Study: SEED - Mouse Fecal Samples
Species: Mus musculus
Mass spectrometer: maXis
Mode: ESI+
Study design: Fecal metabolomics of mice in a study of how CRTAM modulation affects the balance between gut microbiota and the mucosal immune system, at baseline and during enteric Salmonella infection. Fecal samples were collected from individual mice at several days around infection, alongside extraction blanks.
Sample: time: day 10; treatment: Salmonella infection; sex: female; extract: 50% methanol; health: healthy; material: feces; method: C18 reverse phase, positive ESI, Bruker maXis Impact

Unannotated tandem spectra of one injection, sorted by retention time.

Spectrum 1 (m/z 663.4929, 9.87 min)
663.489:1.00 / 661.535:0.04 / 607.388:0.04 / 595.507:0.05 / 594.508:0.07 / 577.463:0.05 / 576.463:0.13 / 457.323:0.09 / 422.283:0.04 / 421.269:0.08 / 320.862:0.06 / 311.297:0.28 / 252.874:0.06 / 226.953:0.13 / 200.955:0.10 / 184.893:0.04 / 158.966:0.10 / 128.953:0.04

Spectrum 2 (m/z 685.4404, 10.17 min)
685.435:1.00 / 683.442:0.06 / 683.352:0.04 / 617.451:0.06 / 427.288:0.04 / 352.901:0.05 / 226.952:0.39 / 218.918:0.11 / 217.926:0.05 / 216.924:0.23 / 200.950:0.07 / 158.965:0.06 / 90.975:0.05

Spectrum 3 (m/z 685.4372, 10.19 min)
685.437:1.00 / 683.437:0.06 / 663.129:0.04 / 617.447:0.04 / 352.900:0.04 / 226.951:0.27 / 218.919:0.13 / 216.924:0.28 / 200.950:0.06 / 181.083:0.05 / 158.967:0.08 / 90.978:0.06 / 80.949:0.05

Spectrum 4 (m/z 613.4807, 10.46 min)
613.479:1.00 / 611.588:0.07 / 611.468:0.05 / 610.577:0.13 / 319.223:0.21 / 318.204:0.06 / 317.211:0.29 / 311.293:0.05 / 284.263:0.06 / 283.265:0.45 / 243.938:0.05 / 226.952:0.18 / 218.921:0.09 / 216.923:0.23 / 209.081:0.05 / 181.083:0.05 / 158.963:0.10

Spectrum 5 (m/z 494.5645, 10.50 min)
494.565:1.00 / 491.326:0.04 / 379.176:0.03 / 253.139:0.04 / 242.853:0.03 / 235.138:0.04 / 226.953:0.09 / 218.918:0.04 / 209.077:0.03 / 184.893:0.03 / 181.082:0.04 / 160.035:0.03 / 158.965:0.32 / 90.978:0.10

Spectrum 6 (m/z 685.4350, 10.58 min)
685.436:1.00 / 683.642:0.02 / 683.543:0.03 / 683.436:0.04 / 683.355:0.02 / 371.293:0.02 / 344.862:0.02 / 342.872:0.03 / 295.146:0.02 / 227.956:0.02 / 226.953:0.12 / 218.920:0.05 / 216.924:0.16 / 200.955:0.02 / 195.100:0.03 / 158.964:0.07 / 140.067:0.02 / 139.073:0.02

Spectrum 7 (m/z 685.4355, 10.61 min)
685.439:1.00 / 683.550:0.03 / 683.441:0.03 / 683.364:0.05 / 560.501:0.08 / 410.858:0.02 / 367.172:0.03 / 342.870:0.05 / 226.953:0.22 / 218.923:0.11 / 216.924:0.22 / 206.895:0.02 / 158.965:0.06 / 107.966:0.02 / 90.978:0.03

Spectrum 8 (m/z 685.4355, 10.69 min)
685.436:1.00 / 683.567:0.03 / 683.421:0.03 / 421.236:0.02 / 226.951:0.21 / 218.920:0.05 / 216.922:0.17 / 206.893:0.02 / 200.952:0.02 / 158.964:0.07 / 90.978:0.03

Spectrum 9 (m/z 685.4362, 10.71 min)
685.437:1.00 / 683.427:0.04 / 683.304:0.02 / 352.897:0.03 / 342.871:0.03 / 284.911:0.02 / 274.877:0.03 / 235.129:0.02 / 226.951:0.21 / 218.918:0.09 / 216.923:0.17 / 200.956:0.03 / 197.082:0.02 / 158.964:0.08 / 90.977:0.05 / 80.948:0.02

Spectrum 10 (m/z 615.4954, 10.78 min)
615.496:1.00 / 613.556:0.07 / 613.480:0.05 / 612.593:0.03 / 320.230:0.08 / 319.226:0.42 / 295.153:0.02 / 285.266:0.03 / 284.270:0.07 / 283.266:0.03 / 226.953:0.12 / 218.927:0.03 / 216.924:0.22 / 200.954:0.02 / 195.099:0.03 / 158.964:0.08 / 123.042:0.04 / 90.979:0.05

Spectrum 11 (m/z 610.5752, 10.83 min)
610.577:0.26 / 608.629:0.05 / 336.927:0.08 / 323.144:0.03 / 311.299:0.05 / 295.153:0.04 / 284.265:0.16 / 283.263:1.00 / 255.233:0.03 / 226.953:0.10 / 216.919:0.08 / 200.952:0.46 / 177.091:0.03 / 158.964:0.11 / 132.988:0.06 / 90.977:0.05

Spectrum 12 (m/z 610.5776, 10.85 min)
610.574:0.32 / 608.474:0.03 / 607.689:0.03 / 336.931:0.03 / 311.293:0.08 / 284.266:0.14 / 283.264:1.00 / 255.231:0.09 / 237.112:0.04 / 227.953:0.04 / 226.948:0.09 / 216.923:0.06 / 202.955:0.03 / 200.953:0.40 / 158.965:0.04 / 82.947:0.04

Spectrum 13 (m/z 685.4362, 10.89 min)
685.436:1.00

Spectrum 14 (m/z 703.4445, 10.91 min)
701.638:0.05 / 701.406:0.22 / 699.480:0.08 / 663.460:0.10 / 607.389:0.10 / 551.325:0.05 / 495.273:0.12 / 430.917:0.05 / 362.921:0.10 / 294.939:0.10 / 251.092:0.05 / 226.951:1.00 / 216.920:0.10 / 200.953:0.09 / 158.965:0.18 / 90.980:0.06

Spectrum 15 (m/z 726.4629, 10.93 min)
687.443:0.10 / 686.441:0.47 / 685.436:1.00

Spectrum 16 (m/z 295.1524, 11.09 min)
295.152:0.09 / 293.169:0.09 / 293.135:0.08 / 237.111:0.27 / 235.093:0.07 / 226.953:0.07 / 221.120:0.07 / 195.098:0.07 / 180.071:0.06 / 179.068:0.25 / 158.964:0.35 / 90.977:1.00

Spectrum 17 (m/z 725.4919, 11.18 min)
725.495:0.11 / 687.442:0.11 / 686.439:0.42 / 685.435:1.00 / 226.953:0.04 / 216.923:0.03

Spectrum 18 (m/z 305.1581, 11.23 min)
305.157:1.00 / 303.142:0.06 / 249.109:0.06 / 212.240:0.10

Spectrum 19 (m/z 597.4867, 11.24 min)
597.483:1.00 / 595.593:0.04 / 595.379:0.09 / 595.337:0.06 / 594.643:0.04 / 594.578:0.06 / 324.157:0.04 / 317.245:0.13 / 313.334:0.04 / 311.294:0.05 / 303.231:0.05 / 237.111:0.07 / 226.951:0.15 / 223.093:0.04 / 200.951:0.14 / 158.966:0.13 / 123.043:0.04 / 90.977:0.07

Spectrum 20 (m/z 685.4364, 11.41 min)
685.436:1.00 / 683.633:0.02 / 683.590:0.01 / 683.430:0.02 / 683.348:0.01 / 559.508:0.02 / 339.145:0.01 / 323.146:0.01 / 311.295:0.01 / 295.155:0.01 / 251.085:0.01 / 237.111:0.01 / 226.952:0.04 / 218.920:0.01 / 216.922:0.05 / 206.896:0.01 / 158.964:0.01 / 90.978:0.01

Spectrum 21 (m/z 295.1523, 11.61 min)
295.155:0.09 / 293.133:0.06 / 238.116:0.07 / 237.111:0.31 / 226.952:0.10 / 223.090:0.05 / 195.096:0.06 / 179.067:0.18 / 158.964:0.29 / 90.977:1.00

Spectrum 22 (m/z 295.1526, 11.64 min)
295.151:0.06 / 293.173:0.05 / 293.135:0.05 / 237.109:0.26 / 235.094:0.18 / 180.076:0.04 / 179.070:0.13 / 158.965:0.22 / 90.977:1.00

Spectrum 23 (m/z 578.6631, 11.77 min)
578.661:1.00 / 576.643:0.07 / 576.425:0.09 / 576.370:0.05 / 575.411:0.12 / 343.233:0.05 / 319.181:0.06 / 297.279:0.06 / 238.948:0.05 / 226.952:0.11 / 221.109:0.06 / 177.088:0.05 / 149.132:0.06

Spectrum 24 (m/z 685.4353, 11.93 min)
685.436:1.00 / 683.624:0.03 / 683.437:0.03 / 343.216:0.02 / 237.108:0.01 / 226.951:0.06 / 218.922:0.01 / 216.923:0.05 / 158.963:0.03 / 123.041:0.01

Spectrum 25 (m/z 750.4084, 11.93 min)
712.386:0.18 / 711.382:0.60 / 710.385:0.56 / 709.382:1.00 / 352.903:0.03 / 226.953:0.11 / 216.922:0.05

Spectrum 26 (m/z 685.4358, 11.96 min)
685.437:1.00 / 683.641:0.01 / 683.441:0.02 / 683.354:0.02 / 243.942:0.01 / 226.953:0.06 / 218.922:0.03 / 216.924:0.04 / 158.964:0.03 / 137.060:0.01 / 90.977:0.02

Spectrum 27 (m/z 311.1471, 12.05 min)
309.329:0.70 / 107.968:0.92 / 90.977:1.00

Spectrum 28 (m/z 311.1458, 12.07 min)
309.327:1.00 / 309.132:0.46 / 237.109:0.30 / 158.965:0.37 / 123.044:0.25 / 107.967:0.79 / 90.977:0.48

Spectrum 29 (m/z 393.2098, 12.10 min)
393.210:1.00 / 391.193:0.08 / 237.111:0.04 / 191.029:0.06 / 158.964:0.12 / 90.977:0.12

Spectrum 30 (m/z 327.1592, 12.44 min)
327.158:0.20 / 297.114:0.32 / 285.111:0.29 / 282.885:0.40 / 271.098:0.25 / 264.874:0.39 / 254.891:0.26 / 246.863:0.82 / 239.070:0.36 / 236.877:0.19 / 226.894:0.60 / 218.870:0.22 / 208.883:0.83 / 202.873:0.41 / 200.871:0.30 / 190.873:1.00 / 172.863:0.90 / 170.870:0.18
